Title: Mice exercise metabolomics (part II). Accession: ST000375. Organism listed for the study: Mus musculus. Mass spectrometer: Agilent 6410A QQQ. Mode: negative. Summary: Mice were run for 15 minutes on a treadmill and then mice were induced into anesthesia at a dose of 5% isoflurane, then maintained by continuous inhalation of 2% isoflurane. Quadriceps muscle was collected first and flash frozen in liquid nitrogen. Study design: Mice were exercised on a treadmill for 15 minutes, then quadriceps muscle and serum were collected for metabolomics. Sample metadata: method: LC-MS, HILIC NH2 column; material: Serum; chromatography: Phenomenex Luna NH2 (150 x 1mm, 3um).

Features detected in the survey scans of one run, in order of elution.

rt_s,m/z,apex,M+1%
955,129.061,2.1e3,-
955,473.294,1.4e3,41
956,85.037,1.4e3,-
956,195.913,1.2e3,-
957,141.024,2.2e3,-
957,145.053,1.4e3,-
957,171.105,1.3e3,-
957,293.184,1.3e3,-
958,205.072,1.9e3,-
958,475.193,1.3e3,-
958,233.108,1.3e3,-
959,141.021,1.7e3,-
959,176.935,1.5e3,-
959,127.084,1.2e3,-
960,253.030,2.3e3,-
961,210.935,2.3e3,-
961,110.984,1.2e3,-
962,475.300,1.5e3,-
963,174.065,1.6e3,-
967,270.947,2.5e3,29
967,192.076,1.7e3,-
967,129.098,1.6e3,-
967,418.914,1.5e3,-
967,129.058,1.5e3,-
967,432.271,1.4e3,-
969,241.225,1.2e3,-
972,390.259,1.7e3,-
972,277.131,1.3e3,-
973,247.064,1.7e3,-
973,473.287,1.4e3,-
973,465.288,1.2e3,-
974,176.935,1.4e3,-
975,275.117,1.8e3,-
975,195.045,1.7e3,-
976,223.065,1.4e3,-
977,177.045,2.0e3,-
977,197.002,2.0e3,-
977,311.908,1.3e3,-
978,461.291,1.4e3,-
978,205.075,1.3e3,-
